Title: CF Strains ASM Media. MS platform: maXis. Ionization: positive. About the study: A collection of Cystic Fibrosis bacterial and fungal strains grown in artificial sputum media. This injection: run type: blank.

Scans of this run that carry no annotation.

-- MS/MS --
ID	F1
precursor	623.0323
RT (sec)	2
| # | mz | Rel. Int. % |
| --- | --- | --- |
| 1 | 623.032 | 100 |
| 2 | 540.006 | 83 |
| 3 | 477.991 | 52 |
| 4 | 475.996 | 20 |
| 5 | 331.962 | 15 |
| 6 | 455.985 | 15 |
| 7 | 415.975 | 14 |
| 8 | 558.014 | 14 |
| 9 | 541.015 | 13 |
| 10 | 413.981 | 11 |
| 11 | 125.991 | 9 |
| 12 | 605.128 | 9 |
| 13 | 393.970 | 8 |
| 14 | 416.971 | 8 |
| 15 | 290.927 | 7 |
| 16 | 333.950 | 7 |
| 17 | 395.962 | 6 |
| 18 | 135.006 | 6 |
| 19 | 207.982 | 6 |
| 20 | 392.243 | 6 |
| 21 | 265.942 | 6 |
| 22 | 351.961 | 6 |

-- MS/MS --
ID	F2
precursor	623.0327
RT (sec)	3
| # | mz | Rel. Int. % |
| --- | --- | --- |
| 1 | 623.033 | 100 |
| 2 | 540.007 | 95 |
| 3 | 477.989 | 76 |
| 4 | 558.018 | 44 |
| 5 | 541.012 | 37 |
| 6 | 455.989 | 25 |
| 7 | 393.974 | 23 |
| 8 | 475.996 | 22 |
| 9 | 415.979 | 19 |
| 10 | 351.960 | 19 |
| 11 | 413.977 | 16 |
| 12 | 331.956 | 15 |
| 13 | 353.952 | 13 |
| 14 | 289.940 | 12 |
| 15 | 290.930 | 12 |
| 16 | 395.969 | 11 |
| 17 | 245.941 | 11 |
| 18 | 248.986 | 10 |
| 19 | 333.949 | 10 |
| 20 | 291.940 | 10 |
| 21 | 311.957 | 9 |
| 22 | 391.975 | 9 |

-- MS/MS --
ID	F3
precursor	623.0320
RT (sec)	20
| # | mz | Rel. Int. % |
| --- | --- | --- |
| 1 | 540.004 | 100 |
| 2 | 623.034 | 97 |
| 3 | 477.990 | 57 |
| 4 | 114.893 | 50 |
| 5 | 558.021 | 40 |
| 6 | 393.975 | 34 |
| 7 | 455.996 | 26 |
| 8 | 112.900 | 25 |
| 9 | 398.778 | 25 |
| 10 | 196.877 | 24 |
| 11 | 391.972 | 20 |
| 12 | 413.998 | 20 |
| 13 | 351.956 | 20 |
| 14 | 395.957 | 19 |
| 15 | 331.952 | 19 |
| 16 | 254.980 | 18 |
| 17 | 289.168 | 18 |
| 18 | 476.003 | 18 |
| 19 | 322.847 | 17 |
| 20 | 541.017 | 17 |
| 21 | 180.906 | 16 |
| 22 | 96.925 | 16 |

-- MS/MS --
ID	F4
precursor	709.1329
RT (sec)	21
| # | mz | Rel. Int. % |
| --- | --- | --- |
| 1 | 622.028 | 100 |
| 2 | 622.093 | 12 |
| 3 | 623.029 | 10 |
| 4 | 424.793 | 8 |
| 5 | 87.095 | 7 |
| 6 | 316.100 | 6 |
| 7 | 171.078 | 6 |
| 8 | 480.745 | 6 |
| 9 | 560.915 | 6 |
| 10 | 198.876 | 6 |
| 11 | 448.821 | 6 |
| 12 | 477.993 | 4 |
| 13 | 112.895 | 4 |

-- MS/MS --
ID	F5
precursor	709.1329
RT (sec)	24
| # | mz | Rel. Int. % |
| --- | --- | --- |
| 1 | 622.031 | 100 |
| 2 | 88.112 | 17 |
| 3 | 623.031 | 15 |
| 4 | 189.090 | 7 |
| 5 | 371.088 | 7 |
| 6 | 405.150 | 7 |
| 7 | 537.960 | 6 |
| 8 | 255.136 | 6 |
| 9 | 372.084 | 6 |
| 10 | 622.161 | 6 |
| 11 | 112.895 | 5 |

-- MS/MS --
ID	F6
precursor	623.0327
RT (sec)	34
| # | mz | Rel. Int. % |
| --- | --- | --- |
| 1 | 540.010 | 100 |
| 2 | 623.034 | 93 |
| 3 | 558.023 | 42 |
| 4 | 541.009 | 42 |
| 5 | 477.991 | 29 |
| 6 | 331.954 | 22 |
| 7 | 393.971 | 22 |
| 8 | 413.976 | 22 |
| 9 | 475.996 | 21 |
| 10 | 336.958 | 19 |
| 11 | 455.983 | 14 |
| 12 | 351.960 | 14 |
| 13 | 310.010 | 13 |
| 14 | 391.975 | 13 |
| 15 | 391.424 | 12 |
| 16 | 138.865 | 12 |
| 17 | 352.957 | 11 |
| 18 | 416.960 | 11 |
| 19 | 368.912 | 11 |
| 20 | 225.994 | 10 |
| 21 | 248.918 | 10 |
| 22 | 312.011 | 10 |

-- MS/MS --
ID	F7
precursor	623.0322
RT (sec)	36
| # | mz | Rel. Int. % |
| --- | --- | --- |
| 1 | 623.033 | 100 |
| 2 | 540.010 | 86 |
| 3 | 558.022 | 64 |
| 4 | 413.974 | 42 |
| 5 | 477.991 | 39 |
| 6 | 415.972 | 30 |
| 7 | 455.992 | 29 |
| 8 | 290.938 | 25 |
| 9 | 393.969 | 25 |
| 10 | 541.006 | 21 |
| 11 | 351.961 | 18 |
| 12 | 191.962 | 17 |
| 13 | 245.937 | 17 |
| 14 | 559.037 | 16 |
| 15 | 208.967 | 15 |
| 16 | 475.995 | 14 |
| 17 | 395.002 | 13 |
| 18 | 287.952 | 13 |
| 19 | 494.004 | 13 |
| 20 | 331.955 | 12 |
| 21 | 318.133 | 11 |
| 22 | 353.959 | 11 |

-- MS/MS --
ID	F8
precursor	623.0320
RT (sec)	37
| # | mz | Rel. Int. % |
| --- | --- | --- |
| 1 | 623.033 | 100 |
| 2 | 540.010 | 68 |
| 3 | 558.020 | 50 |
| 4 | 477.990 | 45 |
| 5 | 393.973 | 18 |
| 6 | 475.993 | 17 |
| 7 | 455.989 | 17 |
| 8 | 290.928 | 16 |
| 9 | 415.972 | 16 |
| 10 | 395.975 | 14 |
| 11 | 334.922 | 14 |
| 12 | 333.949 | 13 |
| 13 | 353.962 | 12 |
| 14 | 212.912 | 12 |
| 15 | 456.988 | 11 |
| 16 | 331.956 | 11 |
| 17 | 412.001 | 11 |
| 18 | 493.991 | 11 |
| 19 | 351.958 | 10 |
| 20 | 168.007 | 10 |
| 21 | 143.088 | 10 |
| 22 | 478.996 | 10 |

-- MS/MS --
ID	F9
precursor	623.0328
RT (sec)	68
| # | mz | Rel. Int. % |
| --- | --- | --- |
| 1 | 540.009 | 100 |
| 2 | 623.033 | 92 |
| 3 | 477.988 | 55 |
| 4 | 558.021 | 46 |
| 5 | 455.989 | 35 |
| 6 | 393.974 | 30 |
| 7 | 415.978 | 28 |
| 8 | 541.012 | 23 |
| 9 | 395.968 | 23 |
| 10 | 559.020 | 22 |
| 11 | 476.000 | 21 |
| 12 | 311.947 | 20 |
| 13 | 413.978 | 19 |
| 14 | 457.974 | 15 |
| 15 | 560.026 | 14 |
| 16 | 354.965 | 14 |
| 17 | 245.933 | 13 |
| 18 | 350.954 | 13 |
| 19 | 351.963 | 13 |
| 20 | 309.954 | 13 |
| 21 | 125.992 | 12 |
| 22 | 353.957 | 11 |

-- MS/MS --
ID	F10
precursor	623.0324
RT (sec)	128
| # | mz | Rel. Int. % |
| --- | --- | --- |
| 1 | 540.007 | 100 |
| 2 | 623.030 | 74 |
| 3 | 477.993 | 22 |
| 4 | 558.017 | 22 |
| 5 | 415.977 | 21 |
| 6 | 541.006 | 19 |
| 7 | 455.990 | 15 |
| 8 | 393.972 | 14 |
| 9 | 413.979 | 13 |
| 10 | 475.997 | 12 |
| 11 | 331.953 | 11 |
| 12 | 351.965 | 11 |
| 13 | 289.946 | 10 |
| 14 | 416.949 | 10 |
| 15 | 353.955 | 10 |
| 16 | 291.938 | 10 |
| 17 | 620.927 | 9 |
| 18 | 309.953 | 9 |
| 19 | 287.948 | 9 |
| 20 | 394.976 | 9 |
| 21 | 329.955 | 8 |
| 22 | 248.989 | 8 |

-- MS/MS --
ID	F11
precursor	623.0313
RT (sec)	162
| # | mz | Rel. Int. % |
| --- | --- | --- |
| 1 | 540.009 | 100 |
| 2 | 623.032 | 89 |
| 3 | 477.991 | 43 |
| 4 | 558.019 | 30 |
| 5 | 415.970 | 24 |
| 6 | 475.998 | 20 |
| 7 | 291.937 | 16 |
| 8 | 351.961 | 14 |
| 9 | 393.971 | 14 |
| 10 | 455.990 | 13 |
| 11 | 541.015 | 12 |
| 12 | 171.089 | 10 |
| 13 | 331.953 | 10 |
| 14 | 309.948 | 10 |
| 15 | 289.944 | 10 |
| 16 | 416.955 | 9 |
| 17 | 476.990 | 9 |
| 18 | 191.960 | 9 |
| 19 | 226.976 | 9 |
| 20 | 413.981 | 9 |
| 21 | 130.057 | 8 |
| 22 | 349.978 | 8 |

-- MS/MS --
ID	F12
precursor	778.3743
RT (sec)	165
| # | mz | Rel. Int. % |
| --- | --- | --- |
| 1 | 778.377 | 100 |
| 2 | 454.231 | 94 |
| 3 | 455.234 | 36 |
| 4 | 127.084 | 33 |
| 5 | 155.082 | 32 |
| 6 | 624.296 | 20 |
| 7 | 592.271 | 17 |
| 8 | 297.164 | 15 |
| 9 | 422.211 | 15 |
| 10 | 244.064 | 14 |
| 11 | 191.192 | 14 |
| 12 | 208.083 | 14 |
| 13 | 246.161 | 14 |
| 14 | 643.292 | 14 |
| 15 | 581.224 | 13 |
| 16 | 127.035 | 13 |
| 17 | 335.234 | 13 |
| 18 | 593.303 | 13 |
| 19 | 171.071 | 13 |
| 20 | 477.219 | 13 |
| 21 | 485.229 | 13 |
| 22 | 605.657 | 12 |

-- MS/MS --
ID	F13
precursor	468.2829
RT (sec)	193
| # | mz | Rel. Int. % |
| --- | --- | --- |
| 1 | 254.152 | 100 |
| 2 | 155.082 | 91 |
| 3 | 325.226 | 37 |
| 4 | 226.153 | 36 |
| 5 | 169.137 | 23 |
| 6 | 353.214 | 21 |
| 7 | 120.081 | 19 |
| 8 | 156.088 | 19 |
| 9 | 155.105 | 19 |
| 10 | 197.133 | 18 |
| 11 | 255.157 | 15 |
| 12 | 326.225 | 14 |
| 13 | 116.068 | 14 |
| 14 | 227.156 | 14 |
| 15 | 325.310 | 13 |
| 16 | 129.104 | 13 |
| 17 | 178.895 | 12 |
| 18 | 229.156 | 12 |
| 19 | 155.036 | 11 |
| 20 | 253.111 | 11 |
| 21 | 103.063 | 11 |
| 22 | 195.040 | 11 |

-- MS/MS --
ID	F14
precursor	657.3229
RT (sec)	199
| # | mz | Rel. Int. % |
| --- | --- | --- |
| 1 | 657.321 | 100 |
| 2 | 595.329 | 34 |
| 3 | 556.276 | 26 |
| 4 | 356.224 | 18 |
| 5 | 317.158 | 18 |
| 6 | 368.239 | 17 |
| 7 | 142.086 | 17 |
| 8 | 336.180 | 16 |
| 9 | 517.023 | 16 |
| 10 | 85.026 | 15 |
| 11 | 145.912 | 15 |
| 12 | 154.121 | 15 |
| 13 | 607.208 | 15 |
| 14 | 643.118 | 15 |
| 15 | 180.994 | 14 |
| 16 | 324.971 | 14 |
| 17 | 274.091 | 14 |
| 18 | 302.170 | 14 |
| 19 | 315.023 | 13 |
| 20 | 513.089 | 13 |
| 21 | 173.097 | 13 |
| 22 | 165.145 | 13 |

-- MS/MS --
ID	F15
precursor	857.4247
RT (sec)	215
| # | mz | Rel. Int. % |
| --- | --- | --- |
| 1 | 441.238 | 100 |
| 2 | 326.170 | 65 |
| 3 | 742.361 | 60 |
| 4 | 304.120 | 46 |
| 5 | 857.427 | 45 |
| 6 | 743.361 | 37 |
| 7 | 442.244 | 34 |
| 8 | 714.367 | 27 |
| 9 | 227.107 | 25 |
| 10 | 286.103 | 22 |
| 11 | 724.366 | 19 |
| 12 | 514.257 | 18 |
| 13 | 399.189 | 18 |
| 14 | 287.109 | 15 |
| 15 | 298.213 | 15 |
| 16 | 327.177 | 15 |
| 17 | 611.259 | 15 |
| 18 | 440.756 | 15 |
| 19 | 528.222 | 14 |
| 20 | 644.295 | 13 |
| 21 | 187.143 | 13 |
| 22 | 239.075 | 13 |

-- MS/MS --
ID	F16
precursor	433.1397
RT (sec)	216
| # | mz | Rel. Int. % |
| --- | --- | --- |
| 1 | 228.066 | 100 |
| 2 | 229.064 | 14 |
| 3 | 159.066 | 11 |
| 4 | 228.008 | 8 |
| 5 | 123.120 | 8 |
| 6 | 81.071 | 8 |
| 7 | 86.099 | 8 |
| 8 | 131.095 | 7 |
| 9 | 115.043 | 7 |
| 10 | 209.038 | 7 |
| 11 | 412.086 | 7 |
| 12 | 142.070 | 7 |
| 13 | 251.145 | 7 |
| 14 | 189.070 | 7 |
| 15 | 101.910 | 7 |
| 16 | 141.050 | 7 |
| 17 | 201.147 | 7 |
| 18 | 211.084 | 7 |
| 19 | 261.134 | 7 |
| 20 | 273.158 | 7 |
| 21 | 96.990 | 7 |
| 22 | 302.160 | 7 |

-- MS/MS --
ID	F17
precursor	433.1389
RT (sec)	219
| # | mz | Rel. Int. % |
| --- | --- | --- |
| 1 | 228.063 | 100 |
| 2 | 229.069 | 31 |
| 3 | 108.098 | 14 |
| 4 | 214.159 | 14 |
| 5 | 242.139 | 13 |
| 6 | 333.028 | 13 |
| 7 | 127.086 | 12 |
| 8 | 123.120 | 12 |
| 9 | 170.024 | 12 |
| 10 | 224.090 | 12 |
| 11 | 99.060 | 11 |
| 12 | 113.096 | 11 |
| 13 | 332.150 | 11 |
| 14 | 188.077 | 11 |
| 15 | 111.071 | 11 |
| 16 | 160.020 | 11 |
| 17 | 202.045 | 11 |
| 18 | 246.152 | 11 |
| 19 | 254.153 | 11 |
| 20 | 269.135 | 11 |
| 21 | 285.093 | 11 |
| 22 | 160.076 | 10 |

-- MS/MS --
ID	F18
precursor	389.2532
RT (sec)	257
| # | mz | Rel. Int. % |
| --- | --- | --- |
| 1 | 389.252 | 100 |
| 2 | 362.150 | 42 |
| 3 | 287.116 | 22 |
| 4 | 316.144 | 21 |
| 5 | 303.204 | 19 |
| 6 | 387.178 | 18 |
| 7 | 327.134 | 17 |
| 8 | 204.008 | 17 |
| 9 | 142.015 | 16 |
| 10 | 197.033 | 16 |
| 11 | 330.276 | 16 |
| 12 | 246.095 | 15 |
| 13 | 98.060 | 15 |
| 14 | 119.999 | 15 |
| 15 | 80.949 | 14 |
| 16 | 98.973 | 14 |
| 17 | 203.113 | 14 |
| 18 | 168.037 | 14 |
| 19 | 228.131 | 13 |
| 20 | 345.120 | 13 |
| 21 | 224.140 | 13 |
| 22 | 343.203 | 13 |

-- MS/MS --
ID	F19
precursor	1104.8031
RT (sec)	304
| # | mz | Rel. Int. % |
| --- | --- | --- |
| 1 | 562.898 | 100 |
| 2 | 564.893 | 56 |
| 3 | 563.899 | 43 |
| 4 | 560.899 | 38 |
| 5 | 565.903 | 27 |
| 6 | 542.913 | 19 |
| 7 | 543.916 | 18 |
| 8 | 561.901 | 14 |
| 9 | 540.915 | 14 |
| 10 | 429.678 | 12 |
| 11 | 566.907 | 11 |
| 12 | 256.806 | 10 |
| 13 | 669.858 | 10 |
| 14 | 604.929 | 10 |
| 15 | 541.040 | 9 |
| 16 | 604.010 | 9 |
| 17 | 544.913 | 9 |
| 18 | 958.252 | 9 |
| 19 | 379.955 | 8 |
| 20 | 605.907 | 8 |
| 21 | 219.136 | 8 |
| 22 | 565.105 | 8 |

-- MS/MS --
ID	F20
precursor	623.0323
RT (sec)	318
| # | mz | Rel. Int. % |
| --- | --- | --- |
| 1 | 623.031 | 100 |
| 2 | 540.008 | 93 |
| 3 | 477.995 | 58 |
| 4 | 558.012 | 34 |
| 5 | 415.975 | 31 |
| 6 | 475.986 | 18 |
| 7 | 413.976 | 17 |
| 8 | 351.961 | 17 |
| 9 | 331.951 | 17 |
| 10 | 541.007 | 16 |
| 11 | 333.951 | 15 |
| 12 | 455.990 | 15 |
| 13 | 478.974 | 14 |
| 14 | 289.959 | 14 |
| 15 | 495.991 | 14 |
| 16 | 353.996 | 13 |
| 17 | 250.081 | 12 |
| 18 | 396.997 | 12 |
| 19 | 250.921 | 11 |
| 20 | 290.935 | 11 |
| 21 | 394.977 | 11 |
| 22 | 168.989 | 11 |

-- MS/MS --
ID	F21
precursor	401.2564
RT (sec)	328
| # | mz | Rel. Int. % |
| --- | --- | --- |
| 1 | 187.089 | 100 |
| 2 | 215.084 | 68 |
| 3 | 213.070 | 30 |
| 4 | 185.075 | 26 |
| 5 | 314.163 | 26 |
| 6 | 328.166 | 18 |
| 7 | 258.085 | 17 |
| 8 | 156.102 | 14 |
| 9 | 188.094 | 14 |
| 10 | 216.087 | 13 |
| 11 | 238.109 | 13 |
| 12 | 168.974 | 13 |
| 13 | 185.112 | 13 |
| 14 | 119.051 | 12 |
| 15 | 332.190 | 12 |
| 16 | 120.058 | 12 |
| 17 | 133.078 | 12 |
| 18 | 318.183 | 12 |
| 19 | 179.063 | 12 |
| 20 | 186.076 | 12 |
| 21 | 224.915 | 12 |
| 22 | 259.159 | 12 |

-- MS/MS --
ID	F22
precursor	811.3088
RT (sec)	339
| # | mz | Rel. Int. % |
| --- | --- | --- |
| 1 | 425.137 | 100 |
| 2 | 426.144 | 20 |
| 3 | 409.161 | 15 |
| 4 | 427.141 | 12 |
| 5 | 471.171 | 11 |
| 6 | 112.115 | 10 |
| 7 | 583.156 | 9 |
| 8 | 332.129 | 9 |
| 9 | 524.755 | 9 |
| 10 | 260.851 | 9 |
| 11 | 385.208 | 8 |
| 12 | 160.912 | 8 |
| 13 | 500.311 | 8 |
| 14 | 184.072 | 8 |
| 15 | 411.166 | 8 |
| 16 | 620.095 | 8 |
| 17 | 599.353 | 7 |
| 18 | 644.820 | 7 |
| 19 | 668.248 | 7 |
| 20 | 188.063 | 7 |
| 21 | 410.159 | 6 |
| 22 | 469.184 | 6 |

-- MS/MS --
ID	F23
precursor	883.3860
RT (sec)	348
| # | mz | Rel. Int. % |
| --- | --- | --- |
| 1 | 453.190 | 100 |
| 2 | 454.192 | 32 |
| 3 | 456.195 | 11 |
| 4 | 297.181 | 9 |
| 5 | 452.181 | 8 |
| 6 | 133.064 | 8 |
| 7 | 411.045 | 8 |
| 8 | 437.293 | 8 |
| 9 | 345.169 | 7 |
| 10 | 573.167 | 7 |
| 11 | 359.222 | 7 |
| 12 | 456.239 | 7 |
| 13 | 455.186 | 7 |
| 14 | 863.096 | 7 |
| 15 | 229.174 | 7 |
| 16 | 455.227 | 7 |
| 17 | 361.187 | 7 |
| 18 | 746.356 | 7 |
| 19 | 633.242 | 6 |
| 20 | 703.079 | 6 |
| 21 | 104.109 | 6 |
| 22 | 297.132 | 6 |

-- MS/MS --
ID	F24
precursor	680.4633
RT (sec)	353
| # | mz | Rel. Int. % |
| --- | --- | --- |
| 1 | 680.461 | 100 |
| 2 | 437.188 | 35 |
| 3 | 86.097 | 23 |
| 4 | 622.161 | 23 |
| 5 | 101.043 | 21 |
| 6 | 117.090 | 21 |
| 7 | 168.982 | 21 |
| 8 | 678.307 | 21 |
| 9 | 431.059 | 20 |
| 10 | 156.992 | 19 |
| 11 | 173.128 | 18 |
| 12 | 626.721 | 18 |
| 13 | 495.175 | 17 |
| 14 | 438.194 | 17 |
| 15 | 534.995 | 17 |
| 16 | 80.947 | 17 |
| 17 | 288.939 | 17 |
| 18 | 366.971 | 17 |
| 19 | 439.186 | 17 |
| 20 | 171.104 | 16 |
| 21 | 383.003 | 16 |
| 22 | 493.801 | 16 |

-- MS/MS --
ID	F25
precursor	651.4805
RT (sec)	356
| # | mz | Rel. Int. % |
| --- | --- | --- |
| 1 | 337.237 | 100 |
| 2 | 338.240 | 35 |
| 3 | 339.246 | 11 |
| 4 | 319.221 | 4 |
| 5 | 140.105 | 4 |
| 6 | 337.170 | 4 |
| 7 | 131.002 | 4 |

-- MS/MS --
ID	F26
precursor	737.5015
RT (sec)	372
| # | mz | Rel. Int. % |
| --- | --- | --- |
| 1 | 437.195 | 100 |
| 2 | 737.505 | 58 |
| 3 | 438.200 | 33 |
| 4 | 644.000 | 14 |
| 5 | 324.144 | 13 |
| 6 | 254.124 | 9 |
| 7 | 439.204 | 9 |
| 8 | 133.069 | 8 |
| 9 | 553.489 | 8 |
| 10 | 439.286 | 7 |
| 11 | 100.949 | 7 |
| 12 | 622.032 | 7 |
| 13 | 175.137 | 7 |
| 14 | 383.236 | 7 |
| 15 | 120.079 | 7 |
| 16 | 189.081 | 7 |
| 17 | 184.080 | 6 |
| 18 | 202.894 | 6 |
| 19 | 283.023 | 6 |
| 20 | 84.047 | 6 |
| 21 | 325.142 | 6 |
| 22 | 607.047 | 6 |

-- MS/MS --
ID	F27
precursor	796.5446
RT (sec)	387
| # | mz | Rel. Int. % |
| --- | --- | --- |
| 1 | 796.541 | 100 |
| 2 | 721.017 | 24 |
| 3 | 311.225 | 23 |
| 4 | 611.251 | 22 |
| 5 | 126.100 | 21 |
| 6 | 166.987 | 21 |
| 7 | 577.251 | 21 |
| 8 | 111.117 | 19 |
| 9 | 643.068 | 19 |
| 10 | 371.168 | 19 |
| 11 | 527.020 | 18 |
| 12 | 368.145 | 17 |
| 13 | 772.456 | 17 |
| 14 | 658.198 | 17 |
| 15 | 437.288 | 16 |
| 16 | 666.840 | 16 |
| 17 | 684.257 | 16 |
| 18 | 698.904 | 16 |
| 19 | 383.014 | 15 |
| 20 | 627.004 | 15 |
| 21 | 602.583 | 15 |
| 22 | 306.992 | 14 |

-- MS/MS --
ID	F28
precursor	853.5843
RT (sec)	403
| # | mz | Rel. Int. % |
| --- | --- | --- |
| 1 | 853.588 | 100 |
| 2 | 158.138 | 14 |
| 3 | 432.145 | 13 |
| 4 | 808.002 | 12 |
| 5 | 431.265 | 11 |
| 6 | 151.049 | 11 |
| 7 | 744.054 | 11 |
| 8 | 826.827 | 11 |
| 9 | 851.655 | 11 |
| 10 | 350.270 | 10 |
| 11 | 850.060 | 10 |
| 12 | 322.923 | 10 |
| 13 | 606.787 | 10 |
| 14 | 159.142 | 10 |
| 15 | 576.507 | 10 |
| 16 | 850.690 | 9 |
| 17 | 498.303 | 9 |
| 18 | 575.491 | 9 |
| 19 | 543.938 | 9 |
| 20 | 657.088 | 9 |
| 21 | 221.091 | 8 |
| 22 | 277.141 | 8 |

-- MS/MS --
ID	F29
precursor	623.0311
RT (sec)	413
| # | mz | Rel. Int. % |
| --- | --- | --- |
| 1 | 623.034 | 100 |
| 2 | 540.009 | 63 |
| 3 | 413.980 | 28 |
| 4 | 393.967 | 24 |
| 5 | 477.997 | 24 |
| 6 | 558.015 | 22 |
| 7 | 475.993 | 18 |
| 8 | 329.963 | 16 |
| 9 | 455.981 | 16 |
| 10 | 391.971 | 13 |
| 11 | 269.936 | 12 |
| 12 | 620.398 | 11 |
| 13 | 192.961 | 10 |
| 14 | 289.946 | 10 |
| 15 | 311.316 | 10 |
| 16 | 204.969 | 10 |
| 17 | 103.007 | 9 |
| 18 | 105.986 | 9 |
| 19 | 333.028 | 9 |
| 20 | 620.160 | 9 |
| 21 | 372.955 | 9 |
| 22 | 492.852 | 9 |

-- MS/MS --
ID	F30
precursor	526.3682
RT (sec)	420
| # | mz | Rel. Int. % |
| --- | --- | --- |
| 1 | 383.332 | 100 |
| 2 | 384.338 | 63 |
| 3 | 367.333 | 43 |
| 4 | 123.118 | 35 |
| 5 | 385.344 | 26 |
| 6 | 159.121 | 25 |
| 7 | 142.028 | 25 |
| 8 | 173.131 | 20 |
| 9 | 147.119 | 20 |
| 10 | 145.104 | 18 |
| 11 | 95.089 | 18 |
| 12 | 339.304 | 16 |
| 13 | 161.159 | 16 |
| 14 | 177.053 | 15 |
| 15 | 283.267 | 14 |
| 16 | 84.085 | 14 |
| 17 | 200.153 | 14 |
| 18 | 437.185 | 14 |
| 19 | 113.003 | 14 |
| 20 | 215.193 | 14 |
| 21 | 346.315 | 14 |
| 22 | 383.205 | 13 |
